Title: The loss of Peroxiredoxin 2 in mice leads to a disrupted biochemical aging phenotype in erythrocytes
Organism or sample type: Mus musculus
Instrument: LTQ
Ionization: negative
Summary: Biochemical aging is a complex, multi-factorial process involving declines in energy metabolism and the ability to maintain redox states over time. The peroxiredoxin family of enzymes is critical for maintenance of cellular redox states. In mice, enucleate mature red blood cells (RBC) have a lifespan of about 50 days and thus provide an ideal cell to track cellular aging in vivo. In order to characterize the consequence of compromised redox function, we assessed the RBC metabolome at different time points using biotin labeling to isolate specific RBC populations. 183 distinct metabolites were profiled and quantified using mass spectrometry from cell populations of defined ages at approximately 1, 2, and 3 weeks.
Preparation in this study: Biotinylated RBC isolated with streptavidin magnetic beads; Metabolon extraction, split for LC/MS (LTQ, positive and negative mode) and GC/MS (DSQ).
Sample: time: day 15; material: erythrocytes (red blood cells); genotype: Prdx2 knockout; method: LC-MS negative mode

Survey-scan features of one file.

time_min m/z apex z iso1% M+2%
5.15 414.4 3.2e3 - - -
5.15 507.3 2.2e3 - - -
5.15 540.5 1.3e3 - - -
5.16 286.6 5.6e3 - - -
5.16 258.3 4.8e3 - - -
5.16 374.2 4.3e3 - - -
5.16 847.4 2.0e3 - - -
5.16 485.4 1.8e3 - - -
5.16 450.3 1.8e3 - - -
5.16 802.6 1.7e3 - - -
5.16 523.0 1.3e3 - - -
5.17 432.2 7.8e3 - - -
5.17 424.3 4.0e3 - - -
5.17 576.2 3.7e3 1 46 -
5.17 501.5 3.5e3 - - -
5.17 845.5 2.1e3 - - -
5.17 521.1 2.1e3 - - -
5.17 595.2 1.6e3 - - -
5.17 811.8 1.5e3 - - -
5.17 526.4 1.3e3 - - -
5.17 291.2 1.3e4 - - -
5.17 265.3 9.9e3 - - -
5.17 726.3 7.1e3 1 71 -
5.17 658.3 5.1e3 - - -
5.17 531.4 4.6e3 - - -
5.17 426.3 3.8e3 - - -
5.17 461.1 3.2e3 - - -
5.17 466.3 3.2e3 - - -
5.17 498.9 2.7e3 - - -
5.17 791.7 2.2e3 - - -
5.17 502.9 2.2e3 - - -
5.17 492.4 2.2e3 - - -
5.17 623.4 2.1e3 - - -
5.17 656.9 2.0e3 - - -
5.18 428.4 6.5e3 - - -
5.18 377.2 5.7e3 - - -
5.18 459.3 5.4e3 - - -
5.18 411.6 3.0e3 - - -
5.18 478.3 2.7e3 - - -
5.18 848.2 2.7e3 - - -
5.18 724.4 2.5e3 - - -
5.18 842.0 1.7e3 - - -
5.19 430.1 1.1e4 - - -
5.19 412.3 6.6e3 - - -
5.19 416.2 6.0e3 - - -
5.19 268.3 6.0e3 - - -
5.19 463.1 4.7e3 - - -
5.19 288.2 4.1e3 - - -
5.19 420.5 3.2e3 - - -
5.19 509.5 3.1e3 - - -
5.19 503.8 2.7e3 - - -
5.19 448.3 2.5e3 - - -
5.19 756.4 2.2e3 - - -
5.19 480.4 2.1e3 - - -
5.19 674.5 1.7e3 - - -
5.19 495.3 1.6e3 - - -
5.19 305.2 1.6e4 1 27 -
5.19 457.3 4.7e3 - - -
5.19 574.7 4.0e3 - - -
5.19 460.3 3.8e3 - - -
5.19 698.4 3.5e3 - - -
5.19 469.5 3.2e3 - - -
5.19 427.4 2.9e3 - - -
5.19 514.4 2.1e3 - - -
5.19 702.2 2.1e3 - - -
5.19 584.0 1.8e3 - - -
5.19 661.5 1.7e3 - - -
5.19 544.3 1.5e3 - - -
5.19 578.8 1.5e3 - - -
5.20 223.3 9.9e3 - - -
5.20 462.4 6.0e3 - - -
5.20 126.2 4.6e3 - - -
5.20 477.2 3.4e3 - - -
5.20 502.5 1.8e3 - - -
5.21 221.3 8.8e3 - - -
5.21 683.3 2.2e3 - - -
5.21 710.1 1.8e3 - - -
5.21 872.2 1.8e3 - - -
5.21 672.3 1.4e3 - - -
5.21 593.2 1.3e3 - - -
5.21 402.2 1.4e4 - - -
5.21 424.6 1.3e4 - - -
5.21 245.1 1.0e4 - - -
5.21 426.9 9.0e3 - - -
5.21 384.5 7.4e3 - - -
5.21 770.4 4.5e3 - - -
5.21 220.3 3.7e3 - - -
5.21 497.2 3.5e3 - - -
5.21 456.2 3.0e3 - - -
5.21 538.2 2.5e3 - - -
5.21 592.3 1.7e3 - - -
5.22 386.4 6.3e3 - - -
5.22 434.2 5.2e3 - - -
5.22 451.4 4.2e3 - - -
5.22 504.5 2.0e3 - - -
5.23 644.1 1.2e4 - - -
5.23 328.8 1.0e4 - - -
5.23 525.3 4.2e3 - - -
5.23 156.2 3.8e3 - - -
5.23 140.3 3.7e3 - - -
5.23 534.2 2.9e3 - - -
5.23 836.5 2.4e3 - - -
5.23 611.6 1.6e3 - - -
5.24 322.6 1.1e4 - - -
5.24 372.3 1.0e4 - - -
5.24 358.2 1.0e4 - - -
5.24 197.1 9.4e3 - - -
5.24 138.2 8.0e3 - - -
5.24 438.2 7.9e3 - - -
5.24 460.7 6.9e3 - - -
5.24 324.6 5.7e3 - - -
5.24 511.4 5.0e3 - - -
5.24 304.4 4.2e3 - - -
5.24 585.3 2.9e3 1 46 -
5.24 784.3 2.2e3 - - -
5.24 595.6 2.1e3 - - -
5.24 541.2 1.8e3 - - -
5.24 596.3 1.8e3 - - -
5.24 268.6 1.5e4 - - -
5.24 448.4 1.0e4 - - -
5.24 352.2 5.5e3 - - -
5.24 491.3 3.9e3 - - -
5.24 791.2 3.2e3 - - -
5.24 719.0 3.2e3 - - -
5.24 542.6 2.9e3 - - -
5.24 762.5 2.5e3 - - -
5.24 510.8 2.1e3 - - -
5.24 498.3 1.7e3 - - -
5.25 442.7 1.4e4 - - -
5.25 473.1 1.3e4 - - -
5.25 513.9 1.2e4 - - -
5.25 262.2 1.2e4 - - -
5.25 441.7 1.0e4 - - -
5.25 489.5 9.9e3 - - -
5.25 416.4 7.8e3 - - -
5.25 760.5 7.4e3 - - -
5.25 472.1 6.7e3 - - -
5.25 427.2 6.4e3 - - -
5.25 482.3 5.9e3 - - -
5.25 745.2 4.8e3 - - -
5.25 832.5 4.8e3 - - -
5.25 476.4 4.7e3 - - -
5.25 485.4 4.6e3 - - -
5.25 530.2 4.2e3 - - -
5.25 523.3 4.0e3 - - -
5.25 499.3 3.3e3 - - -
5.25 690.3 3.2e3 - - -
5.25 830.6 2.8e3 - - -
5.25 629.1 1.9e3 - - -
5.25 615.3 1.8e3 - - -
5.26 488.8 1.4e4 - - -
5.26 473.4 1.3e4 - - -
5.26 472.4 8.4e3 - - -
5.26 275.1 7.4e3 - - -
5.26 500.6 6.5e3 - - -
5.26 247.0 5.7e3 - - -
5.26 819.3 5.2e3 1 43 -
5.26 560.4 5.0e3 - - -
5.26 759.4 4.9e3 - - -
5.26 469.3 4.4e3 - - -
5.26 730.4 1.3e4 - - -
5.26 465.2 1.3e4 - - -
5.26 174.3 8.9e3 - - -
5.26 533.4 7.7e3 - - -
5.26 483.4 6.7e3 - - -
5.26 354.3 5.7e3 - - -
5.26 860.4 4.0e3 - - -
5.26 494.1 3.6e3 - - -
5.26 629.9 3.4e3 - - -
5.26 680.1 2.4e3 - - -
5.26 732.6 2.4e3 - - -
5.27 339.3 1.3e4 - - -
5.27 366.4 1.1e4 - - -
5.27 411.3 9.1e3 - - -
5.27 385.3 8.1e3 - - -
5.27 252.6 6.8e3 - - -
5.27 526.3 5.7e3 - - -
5.27 774.4 4.0e3 - - -
5.27 248.2 3.5e3 - - -
5.27 662.3 1.8e3 - - -
5.28 240.7 1.2e4 - - -
5.28 484.2 8.8e3 - - -
5.28 726.4 8.2e3 - - -
5.28 362.3 7.8e3 - - -
5.28 857.5 7.1e3 - - -
5.28 237.3 7.0e3 - - -
5.28 527.2 6.1e3 - - -
5.28 376.2 6.1e3 - - -
5.28 288.5 6.0e3 - - -
5.28 548.9 3.3e3 - - -
5.28 745.9 3.0e3 - - -
5.28 563.3 2.3e3 - - -
5.28 557.5 1.8e3 - - -
5.29 407.3 1.5e4 1 38 -
5.29 792.2 1.4e4 - - -
5.29 449.2 1.4e4 - - -
5.29 125.1 1.4e4 - - -
5.29 499.7 1.3e4 - - -
5.29 441.3 1.2e4 - - -
5.29 363.1 1.1e4 - - -
